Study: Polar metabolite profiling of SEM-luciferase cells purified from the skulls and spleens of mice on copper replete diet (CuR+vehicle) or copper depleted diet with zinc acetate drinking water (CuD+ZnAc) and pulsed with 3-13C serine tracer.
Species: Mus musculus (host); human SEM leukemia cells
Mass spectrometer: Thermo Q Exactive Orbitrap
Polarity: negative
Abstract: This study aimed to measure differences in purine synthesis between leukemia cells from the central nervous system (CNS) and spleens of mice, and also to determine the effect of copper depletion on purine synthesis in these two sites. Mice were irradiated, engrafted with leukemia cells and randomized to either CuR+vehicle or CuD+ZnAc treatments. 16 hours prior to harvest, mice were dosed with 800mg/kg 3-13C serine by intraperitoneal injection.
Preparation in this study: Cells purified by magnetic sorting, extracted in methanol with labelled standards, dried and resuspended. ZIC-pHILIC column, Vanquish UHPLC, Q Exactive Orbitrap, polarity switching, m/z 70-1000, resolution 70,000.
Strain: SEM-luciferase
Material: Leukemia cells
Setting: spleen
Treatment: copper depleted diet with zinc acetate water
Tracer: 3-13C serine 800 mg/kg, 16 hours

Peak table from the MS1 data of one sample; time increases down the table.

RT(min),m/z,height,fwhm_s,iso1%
1.53,95.025,1.5e5,49,-
1.53,161.047,1.5e5,12,-
1.53,92.026,1.2e5,25,-
1.53,144.057,1.0e5,12,-
1.53,138.068,1.0e5,43,-
1.53,108.021,9.4e4,9,-
1.53,395.153,7.9e4,30,-
1.53,139.004,7.3e4,15,-
1.53,208.016,6.5e4,9,-
1.55,236.998,1.1e5,97,-
1.55,215.013,1.0e5,18,-
1.57,220.888,2.3e5,76,-
1.59,163.113,6.7e4,9,-
1.60,287.224,8.4e4,48,-
1.60,116.072,6.7e4,19,-
1.62,173.010,2.2e5,97,-
1.62,183.000,1.3e5,56,-
1.62,97.041,1.3e5,56,-
1.64,295.138,1.5e5,57,-
1.64,96.985,1.4e5,62,-
1.64,169.099,1.4e5,69,-
1.66,810.535,2.0e6,10,55
1.66,332.175,5.9e5,21,39
1.66,773.539,5.7e5,16,-
1.66,832.517,3.0e5,7,-
1.66,806.503,2.7e5,6,-
1.66,353.217,2.5e5,31,-
1.66,295.886,1.7e5,85,-
1.66,112.986,1.7e5,42,-
1.66,911.568,1.3e5,5,-
1.66,270.216,1.1e5,71,-
1.68,786.536,1.9e6,16,52
1.68,834.534,1.1e6,10,-
1.68,473.284,7.5e5,18,-
1.68,534.304,6.0e5,8,-
1.68,465.306,5.1e5,12,-
1.68,456.275,3.3e5,5,-
1.68,771.524,2.9e5,7,-
1.68,404.763,1.9e5,6,-
1.68,797.538,1.9e5,6,-
1.68,776.562,1.9e5,5,-
1.68,417.213,1.8e5,5,-
1.70,747.522,1.7e6,16,74
1.70,484.307,1.6e6,10,33
1.70,835.538,9.7e5,8,61
1.70,782.504,6.9e5,14,-
1.70,626.274,6.5e5,15,-
1.70,808.519,6.2e5,10,65
1.70,784.519,4.0e5,14,-
1.70,838.567,3.4e5,8,57
1.70,772.529,2.4e5,7,-
1.72,106.041,2.9e6,7,-
1.72,340.205,2.1e6,130,-
1.72,788.552,1.7e6,23,55
1.72,883.541,1.3e6,14,56
1.72,861.557,1.1e6,15,57
1.72,722.518,9.4e5,33,-
1.72,312.292,7.6e5,22,-
1.72,857.525,7.3e5,14,66
1.72,859.540,6.0e5,13,-
1.72,760.521,5.3e5,21,55
1.72,311.297,3.9e5,15,-
1.72,393.770,3.8e5,6,-
1.72,907.538,3.7e5,8,-
1.72,273.128,2.8e5,13,-
1.74,281.249,2.9e6,20,-
1.74,265.148,2.3e6,15,-
1.74,764.530,1.9e6,28,45
1.74,766.546,1.8e6,35,46
1.74,738.513,1.5e6,15,-
1.74,284.260,1.3e6,14,-
1.74,868.577,9.0e5,20,48
1.74,421.228,4.5e5,18,-
1.74,716.528,4.2e5,29,-
1.74,724.530,4.2e5,10,-
1.74,174.017,3.1e5,6,-
1.74,98.398,2.7e5,15,-
1.74,297.281,2.6e5,10,-
1.74,337.185,2.5e5,8,-
1.76,180.013,2.0e6,28,-
1.76,416.948,1.7e6,28,-
1.76,842.562,1.7e6,22,-
1.76,350.017,1.4e6,25,-
1.76,269.249,1.3e6,14,-
1.76,740.527,8.1e5,38,53
1.76,181.992,7.4e5,9,-
1.76,845.581,7.2e5,17,-
1.76,369.982,6.9e5,7,-
1.76,268.984,6.1e5,8,-
1.76,214.001,5.2e5,24,-
1.76,717.184,4.2e5,13,-
1.76,112.988,3.9e5,119,-
1.76,318.981,3.8e5,10,-
1.76,378.813,3.7e5,9,-
1.76,353.201,3.6e5,10,-
1.76,307.082,3.3e5,9,-
1.76,327.234,3.3e5,11,-
1.76,305.250,3.0e5,11,-
1.78,485.993,2.6e6,26,29
1.78,420.034,2.4e6,26,-
